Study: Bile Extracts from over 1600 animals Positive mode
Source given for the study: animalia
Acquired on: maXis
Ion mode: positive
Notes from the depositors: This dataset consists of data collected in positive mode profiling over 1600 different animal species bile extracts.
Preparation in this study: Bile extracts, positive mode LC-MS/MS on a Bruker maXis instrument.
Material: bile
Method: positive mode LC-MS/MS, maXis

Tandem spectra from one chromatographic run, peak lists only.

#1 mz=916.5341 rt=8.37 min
146.9810 = 69, 148.9818 = 6, 184.0766 = 6,
259.1718 = 14, 260.1814 = 7, 277.2209 = 7,
465.2137 = 7, 575.5070 = 26, 576.5034 = 14,
597.4849 = 63, 598.4871 = 22, 599.4860 = 8,
721.3597 = 7, 721.4865 = 47, 722.4683 = 34,
723.4688 = 8, 723.5206 = 6, 748.4769 = 5,
780.4484 = 10, 780.5532 = 100, 781.5540 = 48,
782.5700 = 20

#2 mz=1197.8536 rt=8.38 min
146.9837 = 24, 184.0720 = 70, 198.0912 = 11,
597.4852 = 14, 598.4822 = 9, 647.5026 = 14,
721.4830 = 34, 722.4679 = 9, 747.4922 = 14,
771.4658 = 9, 772.5074 = 9, 780.4567 = 12,
780.5493 = 100, 781.5560 = 56, 782.5604 = 19,
804.5677 = 11, 806.5693 = 62, 807.5770 = 22,
808.5745 = 18, 830.5692 = 43, 831.5716 = 24,
832.5798 = 8

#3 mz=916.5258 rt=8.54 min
146.9822 = 82, 164.9950 = 16, 184.0755 = 14,
305.9808 = 9, 575.3678 = 7, 575.4998 = 29,
576.4122 = 7, 597.4849 = 54, 598.4674 = 9,
599.4738 = 10, 647.5062 = 7, 721.4847 = 64,
722.4825 = 17, 723.4901 = 10, 748.5145 = 8,
780.3970 = 8, 780.5563 = 100, 781.5490 = 53,
782.5618 = 25, 806.5682 = 14, 807.5574 = 7,
844.5623 = 8

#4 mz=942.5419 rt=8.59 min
146.9804 = 67, 601.5146 = 19, 602.4931 = 8,
602.5255 = 15, 621.4803 = 10, 623.5016 = 50,
624.5012 = 28, 625.5023 = 9, 747.4980 = 43,
748.5042 = 19, 749.5034 = 10, 768.5344 = 8,
780.5605 = 13, 781.5538 = 9, 804.5494 = 9,
806.5677 = 74, 807.5643 = 48, 808.5750 = 21,
938.5833 = 11, 939.4307 = 8, 939.6000 = 100,
940.6057 = 61

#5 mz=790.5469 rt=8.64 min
125.0021 = 2, 146.9821 = 23, 164.0112 = 3,
184.0736 = 100, 185.0775 = 19, 186.0802 = 8,
465.2328 = 3, 575.4937 = 2, 597.4816 = 3,
605.5531 = 7, 606.5435 = 3, 611.4940 = 5,
623.5025 = 4, 624.5012 = 2, 625.5131 = 2,
649.5153 = 3, 721.4639 = 3, 722.4617 = 2,
735.4995 = 2, 747.4887 = 4, 748.4976 = 3,
780.5548 = 3

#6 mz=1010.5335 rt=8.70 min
115.0695 = 7, 146.9812 = 30, 164.9917 = 10,
184.0760 = 17, 226.9541 = 8, 623.5037 = 19,
624.4923 = 8, 625.5132 = 8, 721.4738 = 7,
747.4810 = 22, 748.4924 = 13, 749.5048 = 9,
780.5170 = 13, 780.5695 = 14, 806.4322 = 13,
806.5765 = 100, 807.5038 = 12, 807.5782 = 36,
808.5193 = 8, 808.5827 = 22, 818.6011 = 8,
819.5757 = 7

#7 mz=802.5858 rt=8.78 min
146.9823 = 100, 164.9904 = 3, 184.0732 = 75,
185.0804 = 6, 313.2661 = 2, 463.2269 = 4,
465.2422 = 4, 467.2394 = 3, 597.4802 = 3,
599.4957 = 4, 601.5145 = 32, 602.5208 = 5,
611.4963 = 2, 612.4985 = 2, 621.4808 = 15,
622.4895 = 8, 623.5037 = 82, 624.5089 = 7,
722.5013 = 2, 745.4881 = 8, 747.4945 = 51,
748.4935 = 6

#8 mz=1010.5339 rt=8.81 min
146.9402 = 7, 146.9849 = 24, 165.9984 = 6,
184.0763 = 5, 184.8832 = 5, 601.5209 = 6,
623.4383 = 7, 623.4929 = 15, 624.5082 = 11,
745.4641 = 7, 747.4912 = 21, 748.4170 = 5,
748.4973 = 13, 749.4899 = 8, 780.5482 = 22,
782.5358 = 5, 806.4756 = 17, 806.5693 = 100,
807.4382 = 6, 807.5678 = 27, 808.5774 = 14,
809.5804 = 8

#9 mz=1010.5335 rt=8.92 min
146.9863 = 27, 200.9554 = 8, 430.8783 = 10,
601.5070 = 11, 623.5062 = 21, 624.5195 = 13,
745.4922 = 7, 747.5056 = 33, 748.5118 = 20,
780.4828 = 8, 780.5098 = 9, 780.5643 = 10,
781.5516 = 10, 804.5270 = 9, 804.5678 = 11,
806.5718 = 100, 807.5201 = 16, 807.5656 = 33,
808.5792 = 18, 810.6108 = 9, 818.5711 = 9,
939.5072 = 9

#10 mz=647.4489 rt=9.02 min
139.0841 = 5, 151.0968 = 5, 205.1010 = 5,
211.0537 = 8, 213.0797 = 5, 233.2432 = 5,
320.2236 = 5, 371.2481 = 5, 405.2963 = 5,
463.2847 = 7, 518.3275 = 5, 535.3396 = 19,
536.3107 = 5, 536.3394 = 6, 537.3309 = 5,
545.4041 = 6, 577.2807 = 9, 644.5522 = 9,
645.3946 = 8, 645.4719 = 22, 645.5163 = 32,
647.4527 = 100

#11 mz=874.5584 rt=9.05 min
146.9528 = 12, 146.9819 = 97, 164.9897 = 7,
184.0682 = 9, 226.9482 = 9, 601.5157 = 21,
602.5036 = 8, 623.4927 = 33, 624.5048 = 22,
625.5072 = 10, 627.5353 = 8, 747.4125 = 10,
747.4884 = 54, 748.4398 = 8, 748.4952 = 34,
749.4532 = 8, 749.5053 = 15, 804.5667 = 9,
806.5632 = 100, 807.5674 = 44, 808.5844 = 23,
810.6071 = 8

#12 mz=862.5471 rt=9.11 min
146.9605 = 11, 146.9825 = 100, 164.9978 = 10,
184.0736 = 13, 589.4931 = 16, 590.5128 = 10,
611.5028 = 35, 612.5126 = 11, 623.4901 = 17,
666.4679 = 12, 675.4969 = 12, 721.4688 = 10,
735.4432 = 12, 735.4980 = 17, 736.5058 = 10,
747.4850 = 11, 794.5065 = 17, 794.5682 = 42,
795.5493 = 19, 795.5908 = 21, 796.5465 = 11,
806.5475 = 16

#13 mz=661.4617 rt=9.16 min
161.0595 = 7, 179.0686 = 3, 180.0733 = 6,
189.0598 = 5, 197.0809 = 6, 207.0638 = 4,
225.0738 = 58, 226.0753 = 8, 227.0850 = 6,
279.1419 = 4, 437.1945 = 6, 437.2184 = 8,
489.3188 = 16, 490.3246 = 4, 549.3447 = 15,
550.3107 = 4, 559.4219 = 5, 601.4430 = 12,
602.4434 = 6, 658.4984 = 8, 659.5123 = 17,
661.4641 = 100

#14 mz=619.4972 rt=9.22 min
95.0513 = 13, 139.0325 = 19, 204.9754 = 17,
289.9502 = 17, 331.9501 = 19, 336.9408 = 18,
393.9648 = 42, 414.9582 = 14, 415.9767 = 18,
455.9872 = 20, 475.9907 = 17, 477.9937 = 46,
533.4061 = 13, 540.0010 = 98, 545.4535 = 13,
558.0186 = 34, 616.5063 = 60, 617.3425 = 13,
617.3690 = 17, 617.4436 = 70, 617.5027 = 72,
619.4992 = 100

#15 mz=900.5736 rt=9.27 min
146.9824 = 60, 188.0125 = 5, 341.3011 = 6,
585.4587 = 6, 627.5273 = 13, 628.5433 = 12,
647.4895 = 5, 649.3348 = 6, 649.5172 = 81,
650.5178 = 34, 651.5281 = 12, 768.5601 = 7,
773.5037 = 65, 774.5072 = 27, 775.5211 = 10,
830.5857 = 5, 832.4796 = 18, 832.5821 = 100,
833.4428 = 8, 833.5858 = 55, 834.5417 = 9,
834.5790 = 13

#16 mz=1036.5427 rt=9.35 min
146.9820 = 8, 226.9511 = 13, 362.9171 = 6,
649.5272 = 22, 650.5197 = 8, 651.5192 = 7,
773.3492 = 4, 773.5104 = 29, 774.5086 = 15,
775.4514 = 4, 775.5198 = 7, 780.5379 = 4,
781.5675 = 7, 795.5490 = 4, 807.5567 = 5,
830.5834 = 6, 832.3823 = 9, 832.5763 = 100,
833.5836 = 67, 834.5947 = 13, 900.5650 = 6,
901.5507 = 5

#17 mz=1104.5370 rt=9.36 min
146.9844 = 21, 216.9223 = 5, 226.9516 = 14,
362.9259 = 6, 430.9273 = 9, 560.4869 = 6,
649.5110 = 15, 650.5125 = 12, 768.5489 = 6,
773.4008 = 8, 773.5025 = 30, 774.5258 = 10,
780.5458 = 5, 794.5891 = 6, 806.5755 = 7,
832.3991 = 7, 832.5929 = 100, 833.5803 = 53,
834.5784 = 13, 856.5627 = 6, 900.5162 = 6,
900.5625 = 6

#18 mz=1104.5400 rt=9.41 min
226.9397 = 8, 559.4589 = 6, 560.5037 = 19,
561.4642 = 10, 569.3766 = 8, 627.5397 = 6,
649.5130 = 9, 650.5137 = 8, 747.4926 = 8,
768.5234 = 9, 773.5119 = 39, 774.5103 = 15,
775.5264 = 8, 794.5855 = 6, 806.5749 = 8,
831.5617 = 6, 832.5895 = 100, 833.4568 = 9,
833.5928 = 47, 834.5101 = 6, 834.5663 = 13,
834.6015 = 17

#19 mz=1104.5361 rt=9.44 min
146.9757 = 11, 158.9609 = 6, 216.9111 = 5,
226.9489 = 11, 560.4947 = 8, 561.5118 = 5,
649.5132 = 13, 650.4626 = 5, 650.4999 = 7,
651.4910 = 6, 773.5049 = 22, 774.5112 = 14,
775.5298 = 6, 794.5848 = 6, 795.5749 = 6,
832.3356 = 6, 832.5849 = 100, 833.4313 = 5,
833.5820 = 40, 834.5856 = 19, 835.5549 = 6,
900.5486 = 6

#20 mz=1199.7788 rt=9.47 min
184.0619 = 2, 794.5603 = 3, 794.6359 = 2,
795.5469 = 2, 795.6160 = 2, 806.5748 = 4,
807.5767 = 2, 810.6000 = 2, 832.5867 = 7,
833.5177 = 1, 833.5845 = 3, 1197.7291 = 4,
1199.7780 = 100

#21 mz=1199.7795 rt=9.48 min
184.0714 = 4, 203.1369 = 2, 649.4006 = 2,
650.5207 = 2, 729.2229 = 2, 773.5059 = 2,
773.5357 = 2, 774.5248 = 3, 780.5449 = 2,
781.5695 = 2, 782.5668 = 2, 794.5560 = 3,
806.5798 = 5, 807.5872 = 2, 832.5128 = 3,
832.5938 = 7, 833.5687 = 4, 834.5946 = 2,
1197.7583 = 5, 1199.7725 = 100

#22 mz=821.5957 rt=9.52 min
146.9833 = 40, 184.0742 = 100, 185.0729 = 10,
635.5112 = 20, 637.5110 = 17, 638.5284 = 8,
639.4974 = 9, 649.4941 = 12, 650.4877 = 8,
752.5362 = 10, 759.4835 = 11, 761.5095 = 25,
762.5226 = 14, 773.5147 = 12, 774.5320 = 14,
806.5692 = 15, 807.5761 = 9, 810.5886 = 15,
818.5721 = 11, 819.5234 = 11, 819.5755 = 13,
821.5938 = 24

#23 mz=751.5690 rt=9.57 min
95.0882 = 5, 146.9798 = 9, 153.0517 = 7,
179.0686 = 6, 179.1466 = 6, 184.0742 = 26,
185.0756 = 12, 186.0752 = 5, 216.9242 = 6,
226.9481 = 6, 335.1818 = 6, 413.2185 = 5,
413.2689 = 6, 417.3288 = 6, 423.2560 = 5,
469.3023 = 8, 547.4091 = 11, 681.5001 = 5,
748.6109 = 7, 749.5076 = 6, 751.5660 = 100

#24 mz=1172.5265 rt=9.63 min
184.0759 = 9, 226.9479 = 8, 649.5186 = 7,
703.4508 = 5, 773.5198 = 17, 774.4116 = 5,
774.5262 = 7, 775.5192 = 8, 780.5463 = 7,
782.5643 = 9, 794.5534 = 6, 832.4971 = 16,
832.5865 = 100, 833.4880 = 12, 833.5817 = 51,
834.4962 = 5, 834.5861 = 12, 835.5903 = 11,
900.5584 = 18, 901.5713 = 9, 905.7768 = 6,
968.5891 = 6

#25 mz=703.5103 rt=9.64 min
158.9628 = 8, 184.0726 = 26, 209.0907 = 3,
226.9512 = 23, 304.1544 = 4, 322.1550 = 3,
350.1505 = 4, 362.8857 = 5, 362.9316 = 4,
430.9282 = 3, 434.2847 = 3, 461.2333 = 3,
479.2548 = 6, 480.2789 = 5, 589.4803 = 4,
591.3879 = 36, 592.3226 = 5, 592.3690 = 12,
604.5541 = 3, 645.3704 = 3, 701.5358 = 8,
703.5054 = 100

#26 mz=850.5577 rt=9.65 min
146.9822 = 100, 164.9940 = 12, 575.5134 = 12,
577.5159 = 33, 578.5070 = 8, 597.4796 = 31,
598.4888 = 8, 599.4926 = 30, 600.3854 = 10,
600.4982 = 9, 611.5054 = 9, 721.4605 = 15,
722.4482 = 9, 723.4087 = 8, 723.5107 = 34,
724.4910 = 14, 725.4974 = 11, 780.4780 = 16,
780.5315 = 24, 781.5193 = 12, 782.5515 = 73,
783.5615 = 31

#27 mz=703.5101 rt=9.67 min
151.0582 = 2, 158.9637 = 7, 184.0315 = 3,
184.0714 = 16, 195.0911 = 3, 226.9498 = 14,
286.1472 = 4, 335.1229 = 2, 337.1865 = 3,
350.1512 = 3, 479.1788 = 3, 479.2324 = 4,
479.2639 = 6, 591.2968 = 5, 591.3278 = 7,
591.3810 = 31, 592.3500 = 4, 592.3955 = 7,
647.4312 = 2, 671.5516 = 3, 701.5411 = 13,
703.5096 = 100

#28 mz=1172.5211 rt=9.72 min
146.9826 = 5, 158.9428 = 9, 216.9192 = 13,
226.9525 = 17, 649.4933 = 6, 650.5095 = 8,
773.5115 = 21, 780.5520 = 10, 782.5963 = 7,
794.5824 = 5, 810.6068 = 7, 811.6044 = 5,
832.4450 = 11, 832.5817 = 100, 833.5086 = 13,
833.5938 = 48, 834.5776 = 17, 900.5416 = 7,
900.5768 = 10, 901.4996 = 6, 901.5828 = 10,
906.7236 = 6

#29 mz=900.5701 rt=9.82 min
146.9816 = 86, 164.9972 = 4, 233.0710 = 4,
341.2949 = 6, 342.3063 = 5, 560.5212 = 4,
627.5156 = 22, 628.5657 = 6, 649.5178 = 74,
650.4058 = 6, 650.5217 = 36, 651.4767 = 8,
651.5168 = 10, 685.4454 = 6, 773.5085 = 68,
774.5228 = 35, 775.5112 = 10, 830.5981 = 4,
832.5809 = 100, 833.5903 = 52, 834.5595 = 12,
835.5833 = 4

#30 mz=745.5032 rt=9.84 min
109.0986 = 7, 134.9986 = 9, 158.9858 = 6,
184.0724 = 100, 185.0717 = 7, 226.9467 = 11,
270.9784 = 19, 292.1767 = 6, 305.1738 = 5,
356.0692 = 6, 495.2728 = 6, 545.4564 = 8,
604.5361 = 7, 685.2320 = 8, 685.3354 = 6,
685.4290 = 23, 686.3822 = 6, 686.4205 = 11

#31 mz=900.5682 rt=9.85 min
146.9812 = 38, 226.9403 = 6, 240.1683 = 4,
341.2947 = 4, 469.2405 = 3, 489.2506 = 4,
627.5338 = 10, 628.5352 = 4, 649.5132 = 63,
650.5153 = 32, 651.5165 = 7, 685.4429 = 4,
768.5195 = 3, 773.5086 = 53, 774.5103 = 23,
775.5098 = 7, 832.4324 = 5, 832.5828 = 100,
833.5851 = 43, 834.5750 = 14, 834.6243 = 7,
835.5846 = 4

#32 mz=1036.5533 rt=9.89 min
135.0036 = 5, 146.9835 = 9, 164.9980 = 5,
226.9534 = 5, 373.2348 = 5, 627.5184 = 6,
649.4038 = 5, 649.5151 = 20, 650.5193 = 9,
773.3890 = 6, 773.4324 = 5, 773.5082 = 31,
774.4865 = 14, 774.5315 = 11, 782.5718 = 7,
832.4693 = 12, 832.5867 = 100, 833.4660 = 5,
833.5860 = 46, 834.5857 = 15, 905.7574 = 9,
906.6929 = 5

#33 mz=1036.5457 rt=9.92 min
146.9829 = 18, 649.5076 = 17, 650.5137 = 14,
773.5063 = 22, 774.5200 = 22, 775.5217 = 8,
782.4544 = 4, 782.5101 = 5, 783.5834 = 4,
784.5974 = 4, 830.5623 = 4, 832.4176 = 12,
832.5817 = 100, 833.4688 = 5, 833.5840 = 56,
834.5805 = 12, 900.5141 = 5, 900.5710 = 6,
901.5623 = 6, 905.7393 = 7, 905.7990 = 5,
906.7708 = 4

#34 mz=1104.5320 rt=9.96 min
146.9734 = 6, 226.9442 = 21, 482.2375 = 6,
649.4700 = 13, 649.5102 = 9, 650.5048 = 6,
768.5641 = 7, 773.5057 = 27, 774.5073 = 9,
775.4987 = 6, 782.4807 = 7, 782.5326 = 7,
782.5729 = 8, 783.5544 = 9, 812.6055 = 6,
832.4565 = 12, 832.5836 = 100, 833.5011 = 16,
833.5846 = 62, 834.5323 = 6, 834.5955 = 25,
900.5760 = 6

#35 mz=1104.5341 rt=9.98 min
158.9608 = 11, 216.9197 = 7, 226.9547 = 10,
649.5262 = 16, 650.5089 = 6, 651.5255 = 5,
773.4941 = 24, 774.4871 = 15, 775.5101 = 6,
782.5433 = 6, 782.6119 = 7, 783.5717 = 8,
832.4041 = 6, 832.4438 = 7, 832.5807 = 100,
833.4640 = 10, 833.5839 = 64, 834.5566 = 12,
834.6057 = 10, 835.5756 = 6, 900.5773 = 12,
905.7513 = 7

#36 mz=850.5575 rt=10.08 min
146.9823 = 100, 270.9756 = 7, 441.2365 = 6,
575.5081 = 8, 577.5236 = 21, 578.5291 = 13,
597.4514 = 6, 597.4880 = 8, 599.5004 = 64,
600.4979 = 19, 721.4789 = 11, 722.4903 = 10,
723.4950 = 50, 724.5039 = 24, 780.5403 = 11,
781.5706 = 6, 782.4245 = 6, 782.5656 = 74,
783.5609 = 25, 784.5864 = 14, 848.6174 = 10,
848.6722 = 14

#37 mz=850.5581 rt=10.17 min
146.9804 = 100, 576.4991 = 6, 577.5212 = 26,
578.5105 = 11, 597.4871 = 10, 599.3930 = 8,
599.5004 = 44, 600.5063 = 22, 723.3693 = 6,
723.4987 = 58, 724.3596 = 7, 724.4160 = 7,
724.4933 = 15, 780.5530 = 14, 781.5436 = 9,
782.4158 = 7, 782.5668 = 76, 783.4719 = 6,
783.5189 = 16, 783.5723 = 47, 784.5804 = 9,
848.6631 = 13

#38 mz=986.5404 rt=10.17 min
146.9791 = 21, 577.5163 = 6, 599.5140 = 8,
649.5032 = 13, 721.4849 = 9, 723.4784 = 16,
724.4109 = 8, 724.4641 = 7, 724.5069 = 9,
780.5536 = 18, 781.5648 = 8, 782.3611 = 8,
782.5655 = 100, 783.5664 = 28, 784.5740 = 18,
810.5818 = 7, 832.5860 = 9, 833.5829 = 8,
848.6447 = 10, 848.6827 = 10, 853.6981 = 7,
854.6722 = 8

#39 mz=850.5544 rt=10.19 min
146.9826 = 71, 164.9938 = 10, 188.0036 = 6,
270.9845 = 6, 315.0003 = 7, 467.2562 = 10,
577.5172 = 24, 597.5001 = 6, 599.4966 = 37,
600.5065 = 20, 721.4720 = 14, 723.4895 = 46,
724.4186 = 10, 724.4975 = 26, 725.4964 = 7,
780.5593 = 9, 782.4226 = 10, 782.5621 = 100,
783.5746 = 35, 784.5870 = 17, 848.6357 = 8,
848.6853 = 7

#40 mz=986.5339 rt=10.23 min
146.9843 = 30, 200.9595 = 7, 226.9549 = 7,
270.9704 = 8, 577.5018 = 7, 599.5049 = 19,
649.5107 = 6, 723.4812 = 36, 724.5051 = 12,
773.5070 = 6, 780.5479 = 24, 781.5289 = 10,
782.5634 = 100, 783.4801 = 8, 783.5726 = 35,
784.5969 = 10, 832.5887 = 11, 833.5794 = 12,
849.6595 = 7, 850.5425 = 10, 853.7324 = 7,
984.7582 = 7

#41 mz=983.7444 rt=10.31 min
134.9995 = 8, 146.9795 = 16, 218.9163 = 12,
226.9481 = 9, 467.2544 = 8, 577.4832 = 9,
577.5135 = 10, 599.4890 = 30, 600.5042 = 8,
650.5220 = 7, 723.4798 = 25, 724.4706 = 8,
773.5020 = 14, 780.5549 = 25, 781.5518 = 9,
782.4447 = 12, 782.5634 = 100, 783.5511 = 33,
784.5793 = 7, 832.5638 = 11, 833.6014 = 8,
983.7377 = 36

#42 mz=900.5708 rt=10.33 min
109.0835 = 5, 146.9823 = 49, 226.9505 = 8,
341.2770 = 4, 341.3028 = 5, 430.9106 = 4,
489.2430 = 6, 627.5355 = 20, 628.5568 = 5,
629.5295 = 5, 649.3933 = 4, 649.5165 = 71,
650.5227 = 36, 651.5258 = 14, 773.5115 = 56,
774.5114 = 29, 775.5215 = 7, 832.4323 = 11,
832.5829 = 100, 833.4064 = 8, 833.5854 = 54,
834.5864 = 14

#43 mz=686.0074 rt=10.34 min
158.9522 = 19, 239.0974 = 18, 270.9579 = 19,
305.2256 = 20, 315.1014 = 19, 341.0206 = 20,
355.0658 = 24, 356.0702 = 20, 357.0669 = 26,
359.0308 = 37, 429.0980 = 35, 482.9622 = 19,
617.4297 = 28, 617.5115 = 100, 618.5198 = 27,
619.5221 = 31, 683.5698 = 35

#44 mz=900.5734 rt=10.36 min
146.9824 = 49, 270.9791 = 5, 341.3034 = 5,
489.2353 = 10, 526.3391 = 4, 627.5404 = 13,
628.5485 = 10, 649.3930 = 8, 649.5160 = 79,
650.5255 = 34, 651.4872 = 10, 651.5229 = 8,
773.3812 = 6, 773.5168 = 63, 774.3967 = 7,
774.5103 = 23, 775.5094 = 11, 776.5306 = 5,
832.5833 = 100, 833.5897 = 62, 834.6010 = 15,
897.7118 = 5

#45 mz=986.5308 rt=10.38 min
146.9790 = 41, 226.9561 = 22, 577.5002 = 10,
599.4490 = 8, 599.4965 = 21, 599.5303 = 14,
600.4718 = 8, 600.5069 = 15, 723.3795 = 8,
723.4935 = 35, 724.4666 = 8, 724.5172 = 8,
780.5662 = 20, 781.5476 = 12, 782.5632 = 100,
783.5681 = 63, 784.5748 = 18, 810.6183 = 9,
832.5444 = 13, 832.5845 = 13, 850.5549 = 9,
983.7614 = 8

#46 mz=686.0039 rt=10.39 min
106.9704 = 25, 134.9958 = 20, 359.0131 = 44,
359.0406 = 36, 617.5087 = 100, 618.4543 = 23,
618.5181 = 50, 619.5157 = 21, 685.9938 = 61

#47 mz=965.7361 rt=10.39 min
135.0023 = 5, 146.9849 = 17, 226.9543 = 6,
270.9651 = 5, 362.9168 = 5, 627.5435 = 10,
649.2788 = 6, 649.5203 = 46, 650.5167 = 19,
773.3763 = 5, 773.5188 = 43, 774.5139 = 28,
782.5402 = 7, 832.3934 = 5, 832.4417 = 5,
832.5861 = 100, 833.5915 = 32, 834.4879 = 5,
834.5582 = 4, 905.7147 = 5, 905.7564 = 8,
965.7253 = 79

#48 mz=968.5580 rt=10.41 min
146.9820 = 29, 628.5359 = 11, 629.5257 = 6,
649.5141 = 50, 650.5169 = 34, 651.5022 = 8,
768.5618 = 5, 773.3820 = 6, 773.5092 = 40,
774.5094 = 31, 810.6198 = 6, 830.5904 = 6,
832.4564 = 14, 832.5818 = 100, 833.4674 = 6,
833.5825 = 54, 834.5911 = 27, 905.6879 = 5,
905.7642 = 7, 965.7258 = 83, 966.5521 = 6,
966.7346 = 40

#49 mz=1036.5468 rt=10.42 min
146.9802 = 17, 226.9471 = 9, 627.5298 = 5,
649.4431 = 7, 649.5029 = 23, 650.4907 = 9,
773.5085 = 28, 774.5093 = 28, 775.5087 = 13,
780.5522 = 5, 782.5554 = 13, 783.5654 = 7,
810.6119 = 7, 832.3370 = 6, 832.5811 = 100,
833.4458 = 8, 833.4742 = 8, 833.5912 = 46,
834.5831 = 16, 900.5547 = 11, 905.7418 = 6,
906.7667 = 6

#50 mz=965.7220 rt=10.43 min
146.9810 = 37, 226.9478 = 13, 287.1862 = 5,
348.9912 = 7, 489.2401 = 6, 605.5537 = 5,
625.5350 = 5, 627.4899 = 7, 649.5159 = 66,
650.5101 = 23, 723.4628 = 6, 773.5007 = 67,
774.4046 = 6, 774.4754 = 10, 774.5252 = 15,
782.5629 = 7, 832.3739 = 9, 832.5829 = 100,
833.5844 = 55, 905.7346 = 13, 906.7270 = 7,
965.7230 = 67

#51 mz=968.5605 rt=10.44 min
146.9811 = 37, 200.9554 = 6, 226.9513 = 8,
627.5270 = 8, 649.5172 = 56, 650.5207 = 28,
651.5358 = 8, 773.3701 = 7, 773.4233 = 15,
773.5091 = 51, 774.5004 = 21, 775.4967 = 9,
782.5623 = 8, 830.5249 = 7, 832.5839 = 100,
833.5763 = 42, 834.5750 = 10, 834.6079 = 11,
905.7210 = 6, 965.6208 = 7, 965.7220 = 41,
966.7437 = 29

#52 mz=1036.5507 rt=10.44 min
135.0096 = 5, 146.9518 = 7, 146.9834 = 9,
226.9393 = 5, 362.9336 = 5, 627.5341 = 5,
649.5167 = 12, 650.4926 = 5, 773.3967 = 4,
773.5063 = 24, 774.5115 = 9, 775.5133 = 5,
782.5496 = 7, 832.4272 = 5, 832.5865 = 100,
833.4976 = 9, 833.5874 = 47, 834.5041 = 5,
834.5626 = 6, 900.5016 = 5, 900.5756 = 5,
905.7717 = 5

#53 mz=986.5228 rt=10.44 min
146.9782 = 34, 226.9513 = 10, 577.5167 = 9,
599.4894 = 16, 600.4939 = 7, 600.5251 = 7,
649.5204 = 6, 723.4996 = 40, 724.3788 = 6,
724.4778 = 14, 725.5225 = 6, 773.5010 = 7,
780.5649 = 7, 781.5457 = 12, 782.5641 = 100,
783.5653 = 52, 784.5343 = 13, 784.5779 = 16,
832.5638 = 10, 833.5883 = 6, 850.5577 = 9,
983.7619 = 11

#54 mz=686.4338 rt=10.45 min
158.9695 = 9, 226.9544 = 9, 261.9713 = 8,
479.1532 = 8, 500.3809 = 8, 617.4710 = 11,
617.5115 = 23, 618.4880 = 12, 683.5834 = 10,
686.4248 = 100

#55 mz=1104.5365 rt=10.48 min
135.0037 = 7, 146.9802 = 12, 158.9612 = 7,
216.9234 = 11, 218.9166 = 11, 226.9321 = 9,
226.9513 = 10, 649.4875 = 7, 649.5245 = 12,
650.5340 = 8, 723.4990 = 8, 768.5871 = 9,
773.4979 = 25, 774.4699 = 10, 782.5109 = 7,
782.5872 = 14, 832.5830 = 100, 833.5789 = 57,
834.5079 = 9, 834.5670 = 11, 835.5980 = 8,
900.5705 = 9

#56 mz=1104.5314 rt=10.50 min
146.9809 = 8, 218.9136 = 7, 226.9532 = 20,
430.9111 = 7, 599.5034 = 7, 649.5022 = 15,
649.5305 = 14, 773.4109 = 9, 773.5037 = 25,
774.5095 = 12, 782.5115 = 8, 782.5560 = 14,
783.5488 = 10, 832.3577 = 7, 832.4427 = 11,
832.5838 = 100, 832.6915 = 7, 833.5239 = 15,
833.5934 = 79, 834.5971 = 22, 836.5983 = 8,
900.5632 = 8

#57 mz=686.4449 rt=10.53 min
165.1694 = 14, 216.9215 = 31, 235.1278 = 14,
280.9979 = 16, 462.4003 = 16, 617.4742 = 16,
683.6146 = 16, 686.4503 = 100

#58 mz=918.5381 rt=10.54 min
146.9813 = 86, 164.9959 = 6, 226.9569 = 10,
577.5170 = 16, 578.5273 = 12, 597.4865 = 12,
599.3487 = 10, 599.5037 = 54, 600.5097 = 16,
722.4909 = 11, 723.4928 = 51, 724.4814 = 32,
725.4912 = 6, 780.5397 = 12, 781.5452 = 6,
782.4667 = 15, 782.5670 = 100, 783.5683 = 48,
784.5494 = 9, 784.5925 = 9, 832.5938 = 6,
853.7287 = 15

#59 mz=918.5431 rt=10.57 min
146.9834 = 62, 164.9918 = 5, 226.9545 = 12,
577.5299 = 12, 578.5203 = 9, 597.4609 = 5,
599.3661 = 5, 599.4987 = 36, 600.5042 = 14,
723.4932 = 45, 724.4907 = 16, 725.4799 = 7,
780.5418 = 8, 782.4150 = 7, 782.5624 = 100,
783.5504 = 26, 784.5145 = 5, 784.5726 = 12,
853.7012 = 7, 854.6165 = 5, 854.6862 = 7,
854.7224 = 6

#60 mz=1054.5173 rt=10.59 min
146.9827 = 29, 164.9967 = 7, 226.9574 = 19,
459.2425 = 7, 599.5189 = 16, 723.4368 = 12,
723.4861 = 21, 724.4915 = 17, 773.5027 = 12,
780.5576 = 13, 781.5413 = 11, 782.4586 = 10,
782.5607 = 100, 783.4672 = 8, 783.5652 = 39,
784.4655 = 7, 784.5713 = 21, 810.5964 = 11,
832.5267 = 9, 832.5790 = 18, 833.5938 = 9,
850.5186 = 8

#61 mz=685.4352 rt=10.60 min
135.0051 = 9, 175.0430 = 6, 203.0641 = 6,
226.9408 = 9, 271.0100 = 6, 299.1199 = 8,
616.5568 = 17, 617.5408 = 12, 683.4719 = 6,
685.4337 = 100

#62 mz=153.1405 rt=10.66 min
96.0846 = 12, 111.0556 = 6, 153.1395 = 100

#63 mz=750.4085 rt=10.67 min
135.0027 = 5, 146.9808 = 4, 158.9623 = 6,
184.0273 = 4, 184.0717 = 10, 195.1030 = 4,
200.9548 = 8, 226.9506 = 7, 270.9755 = 13,
342.9796 = 4, 616.4984 = 4, 616.5575 = 7,
693.3524 = 6, 709.2622 = 11, 709.3754 = 100,
710.3804 = 42, 711.2286 = 6, 711.3775 = 47,
712.3060 = 6, 712.3822 = 21, 713.3950 = 5,
747.6107 = 6
